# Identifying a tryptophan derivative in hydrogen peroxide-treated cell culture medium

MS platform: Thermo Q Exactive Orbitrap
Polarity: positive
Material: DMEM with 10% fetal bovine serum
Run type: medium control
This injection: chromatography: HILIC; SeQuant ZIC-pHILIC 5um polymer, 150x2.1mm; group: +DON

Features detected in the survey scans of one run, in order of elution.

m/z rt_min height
95.0608 0.17 3.4e5
138.0911 0.17 1.6e5
96.0448 0.17 1.5e5
111.0556 0.17 1.4e5
118.0863 0.17 1.3e5
124.0757 0.17 1.3e5
74.0853 0.17 1.1e5
610.1827 0.17 1.1e5
88.1126 0.17 1.1e5
113.1076 0.17 1.1e5
279.0923 0.17 7.8e4
112.0508 0.17 7.2e4
230.1379 0.17 7.1e4
158.0959 0.17 7.0e4
83.0469 0.17 6.9e4
282.1900 0.17 6.3e4
168.1377 0.17 5.4e4
202.1219 0.17 5.3e4
194.1170 0.17 4.9e4
118.1228 0.17 4.9e4
90.0760 0.17 4.8e4
154.1222 0.17 4.8e4
69.0453 0.17 4.4e4
224.1847 0.17 4.0e4
143.0812 0.17 4.0e4
116.1072 0.17 4.0e4
180.0439 0.17 3.8e4
134.0712 0.17 3.1e4
130.1589 0.19 2.7e5
100.0761 0.19 2.1e5
151.0960 0.19 9.4e4
193.1428 0.19 5.4e4
218.1532 0.19 4.8e4
230.1742 0.19 4.7e4
129.0658 0.19 4.2e4
109.0763 0.19 4.1e4
168.1225 0.19 3.4e4
117.1024 0.19 3.3e4
195.1372 0.19 3.1e4
202.1432 0.23 2.7e5
536.1640 0.23 1.3e5
156.1380 0.23 1.1e5
74.0856 0.23 7.5e4
216.1586 0.23 6.7e4
89.0715 0.23 6.5e4
181.1217 0.23 5.2e4
213.1477 0.23 4.5e4
116.0708 0.23 4.3e4
83.0475 0.23 4.2e4
98.0605 0.23 3.8e4
83.0750 0.23 3.6e4
199.1321 0.23 3.5e4
107.9671 0.23 3.5e4
97.0401 0.23 3.2e4
167.1063 0.25 2.4e5
185.1167 0.25 1.1e5
74.1087 0.25 7.4e4
228.2315 0.25 6.8e4
97.0653 0.25 4.6e4
299.1091 0.30 4.6e4
109.1015 0.30 3.4e4
102.0917 0.32 2.9e5
86.0606 0.32 1.1e5
115.0949 0.32 5.3e4
405.1985 0.32 3.6e4
188.1274 0.32 3.4e4
84.0450 0.32 3.3e4
102.0554 0.34 1.0e5
123.0554 0.34 7.0e4
213.1591 0.34 3.6e4
153.0906 0.34 3.5e4
186.1847 0.34 3.2e4
168.9457 0.36 3.9e4
95.0860 0.36 3.9e4
327.0070 0.36 3.4e4
329.0040 0.36 3.2e4
144.9273 0.39 8.8e4
199.1687 0.39 3.9e4
127.0727 0.39 3.3e4
180.1590 0.58 3.5e4
85.0402 0.63 3.7e4
257.1485 0.70 3.1e4
135.1168 0.72 3.7e4
292.0740 0.72 3.3e4
81.0453 0.81 5.3e4
662.4990 0.81 4.3e4
100.0510 0.83 4.9e4
212.1495 0.83 3.7e4
212.0378 0.90 4.1e4
277.1272 1.05 4.8e4
212.1500 1.10 3.9e4
235.9122 1.12 4.1e4
99.0557 1.20 2.1e5
139.0501 1.27 6.5e4
304.2472 1.27 3.4e4
186.1232 1.27 3.2e4
212.0386 1.40 4.3e4
74.0855 1.40 3.1e4
212.0396 1.47 3.4e4
190.1068 1.65 5.4e4
130.9665 1.65 3.9e4
400.8862 1.67 4.8e4
256.0580 1.67 4.2e4
193.0942 1.70 6.9e4
322.9089 1.70 3.1e4
124.0870 1.75 2.3e5
122.0714 1.75 2.3e5
110.0715 1.75 2.0e5
137.0821 1.75 1.3e5
136.0868 1.75 7.8e4
154.0972 1.75 5.2e4
151.0975 1.75 5.1e4
97.9918 1.75 5.1e4
163.0975 1.75 5.0e4
123.0667 1.75 4.5e4
193.1078 1.75 3.5e4
164.0928 1.75 3.2e4
233.9140 1.82 4.4e4
194.1534 1.82 4.0e4
91.0296 1.85 3.0e4
164.0666 1.94 1.0e5
241.1538 1.96 4.1e4
277.1789 2.07 4.0e4
151.0977 2.14 3.1e4
123.0404 2.22 1.1e5
261.1200 2.22 3.4e4
74.0853 2.24 3.0e4
141.0507 2.29 3.5e4
159.1570 2.29 3.4e4
112.0871 2.35 3.9e5
140.0817 2.35 3.4e5
125.0822 2.35 2.9e5
137.0820 2.35 1.5e5
139.0177 2.35 1.4e5
113.0712 2.35 1.3e5
87.0558 2.35 1.1e5
117.0660 2.35 1.1e5
85.0766 2.35 1.0e5
128.0818 2.35 9.8e4
103.0870 2.35 7.5e4
152.0815 2.35 7.0e4
127.0866 2.35 6.6e4
154.0971 2.35 6.0e4
162.9841 2.35 5.5e4
151.0977 2.35 5.2e4
149.0819 2.35 5.1e4
102.0666 2.35 4.9e4
166.0972 2.35 4.9e4
179.0923 2.35 4.8e4
123.0666 2.35 4.8e4
167.0924 2.35 4.3e4
115.0868 2.35 4.1e4
155.0923 2.35 4.1e4
116.0820 2.35 4.0e4
156.0765 2.35 3.7e4
139.0976 2.35 3.7e4
108.0559 2.35 3.7e4
100.0397 2.35 3.7e4
170.0921 2.35 3.6e4
144.0766 2.35 3.5e4
145.0969 2.35 3.5e4
141.0769 2.35 3.4e4
193.1079 2.35 3.3e4
102.1281 2.38 3.9e5
250.0501 2.40 9.7e4
214.0903 2.44 3.2e5
239.1383 2.44 2.3e5
212.1503 2.44 7.9e4
313.1747 2.46 3.2e4
339.2884 2.49 1.7e5
838.5573 2.49 1.3e5
762.5262 2.49 3.6e4
466.2271 2.49 3.4e4
790.5563 2.51 3.3e5
884.5412 2.51 8.7e4
434.0309 2.51 7.1e4
426.3201 2.51 6.2e4
212.0398 2.51 6.1e4
336.2593 2.51 5.2e4
814.5584 2.51 4.6e4
381.2553 2.51 4.0e4
904.5886 2.53 3.3e5
334.4778 2.53 2.5e5
362.9855 2.53 1.9e5
627.5334 2.53 1.4e5
532.3539 2.53 1.4e5
648.6276 2.53 1.3e5
369.3510 2.53 1.1e5
324.4194 2.53 9.5e4
347.4263 2.53 8.1e4
380.1903 2.53 6.5e4
658.5967 2.53 5.2e4
638.5713 2.53 4.9e4
370.3540 2.53 4.8e4
422.5912 2.53 4.4e4
362.2968 2.56 2.3e5
363.2364 2.56 2.2e5
334.7285 2.56 1.7e5
448.2165 2.56 1.6e5
702.5410 2.56 1.5e5
